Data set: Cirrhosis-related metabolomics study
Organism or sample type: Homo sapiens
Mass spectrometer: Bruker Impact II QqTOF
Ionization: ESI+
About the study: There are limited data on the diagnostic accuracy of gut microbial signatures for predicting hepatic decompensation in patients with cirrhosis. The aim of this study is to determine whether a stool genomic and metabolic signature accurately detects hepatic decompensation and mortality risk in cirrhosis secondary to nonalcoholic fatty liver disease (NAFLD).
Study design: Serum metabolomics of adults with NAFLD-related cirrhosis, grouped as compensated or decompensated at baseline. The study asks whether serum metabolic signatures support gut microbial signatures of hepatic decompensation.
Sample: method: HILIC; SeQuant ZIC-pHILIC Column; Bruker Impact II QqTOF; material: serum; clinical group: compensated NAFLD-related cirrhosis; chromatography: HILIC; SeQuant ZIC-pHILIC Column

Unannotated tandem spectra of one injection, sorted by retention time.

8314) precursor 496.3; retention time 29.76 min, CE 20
MZ = { 104.1, 184.1, 496.3 };
ab = { 38, 55, 100 };

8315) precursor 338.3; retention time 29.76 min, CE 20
MZ = { 90.1, 338.3 };
ab = { 81, 100 };

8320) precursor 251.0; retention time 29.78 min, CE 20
MZ = { 197.0, 224.0, 242.0 };
ab = { 63, 100, 92 };

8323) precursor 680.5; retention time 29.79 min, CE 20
MZ = { 607.4, 663.5, 664.5 };
ab = { 19, 100, 42 };

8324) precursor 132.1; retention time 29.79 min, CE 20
MZ = { 73.1, 86.1 };
ab = { 100, 34 };

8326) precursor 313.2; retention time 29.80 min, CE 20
MZ = { 91.1, 311.2 };
ab = { 100, 39 };

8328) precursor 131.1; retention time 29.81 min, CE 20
MZ = { 73.1, 86.1 };
ab = { 100, 70 };

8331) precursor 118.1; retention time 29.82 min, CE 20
MZ = { 72.1 };
ab = { 100 };

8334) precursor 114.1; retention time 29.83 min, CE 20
MZ = { 114.1 };
ab = { 100 };

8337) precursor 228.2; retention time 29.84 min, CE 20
MZ = { 95.1, 109.1 };
ab = { 100, 67 };

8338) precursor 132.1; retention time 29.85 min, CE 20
MZ = { 73.1 };
ab = { 100 };

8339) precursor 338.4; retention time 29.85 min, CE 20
MZ = { 338.3 };
ab = { 100 };

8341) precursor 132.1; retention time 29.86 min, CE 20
MZ = { 73.1, 86.1 };
ab = { 100, 39 };

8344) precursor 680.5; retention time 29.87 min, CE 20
MZ = { 607.4, 608.4, 663.5, 664.5 };
ab = { 23, 13, 100, 43 };

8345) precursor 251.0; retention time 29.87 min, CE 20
MZ = { 197.0, 224.0, 242.0, 251.0 };
ab = { 60, 100, 57, 43 };

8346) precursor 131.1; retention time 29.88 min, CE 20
MZ = { 73.1 };
ab = { 100 };

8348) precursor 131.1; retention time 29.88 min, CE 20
MZ = { 73.1, 86.1 };
ab = { 100, 53 };

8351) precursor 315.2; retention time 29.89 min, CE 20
MZ = { 91.1, 193.1, 315.2 };
ab = { 77, 43, 100 };

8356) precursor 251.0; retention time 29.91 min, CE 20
MZ = { 197.0, 224.0, 242.0, 251.0 };
ab = { 58, 100, 84, 45 };

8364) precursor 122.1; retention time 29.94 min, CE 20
MZ = { 122.1 };
ab = { 100 };

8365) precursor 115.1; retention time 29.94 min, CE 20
MZ = { 114.1 };
ab = { 100 };

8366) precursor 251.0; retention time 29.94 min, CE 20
MZ = { 197.0, 224.0, 242.0, 251.0 };
ab = { 42, 100, 78, 57 };

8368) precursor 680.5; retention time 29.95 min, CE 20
MZ = { 607.4, 663.5, 664.5 };
ab = { 16, 100, 39 };

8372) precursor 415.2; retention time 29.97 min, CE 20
MZ = { 119.1 };
ab = { 100 };

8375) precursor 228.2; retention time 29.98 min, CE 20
MZ = { 67.1, 81.1, 95.1, 109.1 };
ab = { 62, 76, 100, 73 };

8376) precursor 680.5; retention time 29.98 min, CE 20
MZ = { 607.4, 663.5, 664.5, 665.5 };
ab = { 15, 100, 45, 13 };

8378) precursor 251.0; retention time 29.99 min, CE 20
MZ = { 197.0, 224.0, 242.0, 251.0 };
ab = { 80, 100, 85, 74 };

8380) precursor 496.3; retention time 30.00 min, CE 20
MZ = { 104.1, 184.1, 496.3 };
ab = { 45, 54, 100 };

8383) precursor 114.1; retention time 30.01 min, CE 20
MZ = { 114.1 };
ab = { 100 };

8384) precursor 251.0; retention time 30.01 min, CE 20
MZ = { 197.0, 224.0, 242.0, 251.0 };
ab = { 46, 93, 100, 54 };

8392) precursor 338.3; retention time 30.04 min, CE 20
MZ = { 338.3 };
ab = { 100 };

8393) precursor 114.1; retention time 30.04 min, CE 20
MZ = { 70.1 };
ab = { 100 };

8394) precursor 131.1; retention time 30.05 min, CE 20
MZ = { 73.1, 86.1 };
ab = { 100, 85 };

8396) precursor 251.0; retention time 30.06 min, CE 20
MZ = { 197.0, 224.0, 242.0, 251.0 };
ab = { 69, 100, 86, 65 };

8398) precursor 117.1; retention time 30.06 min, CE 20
MZ = { 72.1 };
ab = { 100 };

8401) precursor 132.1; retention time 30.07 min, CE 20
MZ = { 73.1, 86.1 };
ab = { 100, 53 };

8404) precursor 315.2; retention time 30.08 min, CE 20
MZ = { 91.1, 315.2 };
ab = { 100, 36 };

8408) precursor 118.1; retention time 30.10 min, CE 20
MZ = { 72.1 };
ab = { 100 };

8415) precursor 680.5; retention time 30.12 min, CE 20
MZ = { 607.4, 608.4, 663.5, 664.5, 665.5 };
ab = { 25, 14, 100, 50, 16 };

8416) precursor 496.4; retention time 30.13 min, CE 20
MZ = { 104.1, 184.1, 496.4 };
ab = { 51, 62, 100 };

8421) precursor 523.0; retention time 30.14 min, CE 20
MZ = { 184.1 };
ab = { 100 };

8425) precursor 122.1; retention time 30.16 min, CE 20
MZ = { 122.1 };
ab = { 100 };

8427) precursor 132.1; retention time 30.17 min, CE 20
MZ = { 73.1, 86.1 };
ab = { 98, 100 };

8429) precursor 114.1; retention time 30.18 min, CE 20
MZ = { 114.1 };
ab = { 100 };

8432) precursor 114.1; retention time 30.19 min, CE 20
MZ = { 114.1 };
ab = { 100 };

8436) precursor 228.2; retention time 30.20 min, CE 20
MZ = { 67.1, 81.1, 83.1, 95.1, 109.1 };
ab = { 65, 80, 89, 100, 76 };

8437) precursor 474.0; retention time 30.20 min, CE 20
MZ = { 474.0 };
ab = { 100 };

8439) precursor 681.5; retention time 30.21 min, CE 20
MZ = { 607.4, 663.5, 664.5, 665.5 };
ab = { 20, 100, 58, 12 };

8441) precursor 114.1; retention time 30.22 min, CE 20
MZ = { 114.1 };
ab = { 100 };

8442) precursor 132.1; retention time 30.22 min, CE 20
MZ = { 73.1, 86.1 };
ab = { 42, 100 };

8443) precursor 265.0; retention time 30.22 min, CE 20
MZ = { 224.0, 242.0, 251.0 };
ab = { 79, 44, 100 };

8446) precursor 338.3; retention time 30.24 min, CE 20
MZ = { 90.1, 338.3 };
ab = { 64, 100 };

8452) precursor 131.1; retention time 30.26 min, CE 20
MZ = { 73.1, 86.1 };
ab = { 97, 100 };

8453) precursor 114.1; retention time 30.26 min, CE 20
MZ = { 114.1 };
ab = { 100 };

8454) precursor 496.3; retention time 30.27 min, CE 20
MZ = { 104.1, 184.1, 496.3 };
ab = { 36, 51, 100 };

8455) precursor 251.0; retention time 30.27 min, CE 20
MZ = { 197.0, 224.0, 242.0, 251.0 };
ab = { 90, 100, 92, 79 };

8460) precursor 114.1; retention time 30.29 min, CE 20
MZ = { 70.1 };
ab = { 100 };

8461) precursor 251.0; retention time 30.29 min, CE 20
MZ = { 197.0, 224.0, 242.0, 251.0 };
ab = { 32, 100, 71, 36 };

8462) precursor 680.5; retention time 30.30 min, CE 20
MZ = { 607.4, 663.5, 664.5, 665.5 };
ab = { 15, 100, 50, 14 };

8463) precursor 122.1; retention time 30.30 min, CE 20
MZ = { 122.1 };
ab = { 100 };

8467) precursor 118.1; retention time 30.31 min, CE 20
MZ = { 72.1 };
ab = { 100 };

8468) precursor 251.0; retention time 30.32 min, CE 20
MZ = { 197.0, 224.0, 242.0, 251.0 };
ab = { 48, 100, 88, 50 };

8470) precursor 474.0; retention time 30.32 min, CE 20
MZ = { 474.0 };
ab = { 100 };

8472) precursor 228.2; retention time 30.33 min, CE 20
MZ = { 67.1, 81.1, 95.1, 109.1 };
ab = { 57, 79, 100, 58 };

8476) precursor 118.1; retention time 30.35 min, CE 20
MZ = { 72.1 };
ab = { 100 };

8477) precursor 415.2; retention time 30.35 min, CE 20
MZ = { 119.1 };
ab = { 100 };

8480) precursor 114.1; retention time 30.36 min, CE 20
MZ = { 70.1 };
ab = { 100 };

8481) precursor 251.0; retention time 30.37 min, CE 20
MZ = { 197.0, 224.0, 242.0, 251.0 };
ab = { 63, 100, 98, 39 };

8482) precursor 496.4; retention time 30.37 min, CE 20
MZ = { 104.1, 184.1, 496.4 };
ab = { 39, 60, 100 };

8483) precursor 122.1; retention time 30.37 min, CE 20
MZ = { 122.1 };
ab = { 100 };

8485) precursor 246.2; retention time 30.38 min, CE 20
MZ = { 246.2 };
ab = { 100 };

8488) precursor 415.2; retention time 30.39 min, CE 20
MZ = { 119.1 };
ab = { 100 };

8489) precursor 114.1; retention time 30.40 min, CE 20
MZ = { 114.1 };
ab = { 100 };

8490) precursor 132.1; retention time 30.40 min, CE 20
MZ = { 86.1 };
ab = { 100 };

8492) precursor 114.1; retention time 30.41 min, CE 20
MZ = { 114.1 };
ab = { 100 };

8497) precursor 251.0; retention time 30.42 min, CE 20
MZ = { 197.0, 224.0, 242.0, 251.0 };
ab = { 46, 100, 91, 49 };

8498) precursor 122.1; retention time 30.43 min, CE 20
MZ = { 122.1 };
ab = { 100 };

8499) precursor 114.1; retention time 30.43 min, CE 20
MZ = { 70.1 };
ab = { 100 };

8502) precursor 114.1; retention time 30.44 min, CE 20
MZ = { 114.1 };
ab = { 100 };

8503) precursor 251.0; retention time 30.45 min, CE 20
MZ = { 197.0, 224.0, 242.0, 251.0 };
ab = { 51, 100, 79, 60 };

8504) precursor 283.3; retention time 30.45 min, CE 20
MZ = { 73.0 };
ab = { 100 };

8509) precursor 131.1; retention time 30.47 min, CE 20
MZ = { 86.1, 89.1 };
ab = { 100, 59 };

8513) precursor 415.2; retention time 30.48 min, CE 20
MZ = { 119.1 };
ab = { 100 };

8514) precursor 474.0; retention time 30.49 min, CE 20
MZ = { 474.0 };
ab = { 100 };

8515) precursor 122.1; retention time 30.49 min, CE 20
MZ = { 122.1 };
ab = { 100 };

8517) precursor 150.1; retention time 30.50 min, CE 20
MZ = { 150.1 };
ab = { 100 };

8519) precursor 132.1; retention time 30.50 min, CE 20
MZ = { 86.1 };
ab = { 100 };

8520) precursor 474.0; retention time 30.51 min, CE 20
MZ = { 465.0, 474.0 };
ab = { 100, 92 };

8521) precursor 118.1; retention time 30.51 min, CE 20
MZ = { 72.1 };
ab = { 100 };

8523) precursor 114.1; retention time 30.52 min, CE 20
MZ = { 70.1 };
ab = { 100 };

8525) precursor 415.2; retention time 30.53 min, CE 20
MZ = { 119.1 };
ab = { 100 };

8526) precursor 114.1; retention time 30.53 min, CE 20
MZ = { 70.1, 114.1 };
ab = { 100, 71 };

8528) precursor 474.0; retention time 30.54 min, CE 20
MZ = { 465.0, 474.0 };
ab = { 71, 100 };

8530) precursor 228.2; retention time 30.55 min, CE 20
MZ = { 67.1, 83.1, 95.1, 109.1 };
ab = { 56, 44, 100, 59 };

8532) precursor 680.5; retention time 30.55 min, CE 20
MZ = { 607.4, 663.5, 664.5, 665.5 };
ab = { 19, 100, 49, 13 };

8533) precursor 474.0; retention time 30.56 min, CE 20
MZ = { 465.0, 474.0 };
ab = { 75, 100 };

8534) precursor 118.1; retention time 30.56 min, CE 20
MZ = { 72.1 };
ab = { 100 };

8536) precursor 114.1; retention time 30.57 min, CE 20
MZ = { 70.1 };
ab = { 100 };

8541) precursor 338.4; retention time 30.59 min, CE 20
MZ = { 338.3 };
ab = { 100 };

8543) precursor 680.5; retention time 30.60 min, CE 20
MZ = { 607.4, 663.5, 664.5 };
ab = { 20, 100, 45 };

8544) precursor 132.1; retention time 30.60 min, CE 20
MZ = { 86.1 };
ab = { 100 };

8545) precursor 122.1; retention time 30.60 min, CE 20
MZ = { 122.1 };
ab = { 100 };

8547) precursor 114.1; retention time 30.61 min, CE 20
MZ = { 70.1, 114.1 };
ab = { 100, 94 };

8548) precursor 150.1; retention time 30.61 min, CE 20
MZ = { 150.1 };
ab = { 100 };

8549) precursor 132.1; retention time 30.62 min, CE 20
MZ = { 86.1 };
ab = { 100 };

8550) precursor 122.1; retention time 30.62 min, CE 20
MZ = { 122.1 };
ab = { 100 };

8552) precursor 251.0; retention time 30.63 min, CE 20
MZ = { 197.0, 224.0, 242.0, 251.0 };
ab = { 78, 100, 72, 41 };

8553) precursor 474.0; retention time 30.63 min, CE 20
MZ = { 465.0, 474.0 };
ab = { 85, 100 };

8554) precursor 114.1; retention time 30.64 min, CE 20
MZ = { 114.1 };
ab = { 100 };

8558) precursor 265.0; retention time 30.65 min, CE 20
MZ = { 224.0, 242.0, 251.0, 252.0 };
ab = { 71, 58, 100, 36 };

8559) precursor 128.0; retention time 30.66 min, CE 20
MZ = { 93.1 };
ab = { 100 };

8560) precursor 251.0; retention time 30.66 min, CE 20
MZ = { 197.0, 224.0, 242.0, 251.0 };
ab = { 56, 100, 76, 52 };

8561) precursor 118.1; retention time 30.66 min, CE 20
MZ = { 72.1 };
ab = { 100 };

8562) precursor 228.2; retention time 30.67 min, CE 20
MZ = { 83.1, 95.1, 109.1 };
ab = { 38, 100, 39 };

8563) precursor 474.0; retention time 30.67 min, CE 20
MZ = { 465.0, 474.0 };
ab = { 81, 100 };

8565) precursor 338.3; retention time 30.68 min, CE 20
MZ = { 90.1, 338.3 };
ab = { 100, 80 };

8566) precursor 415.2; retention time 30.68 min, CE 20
MZ = { 119.1 };
ab = { 100 };

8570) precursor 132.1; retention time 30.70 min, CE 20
MZ = { 86.1 };
ab = { 100 };
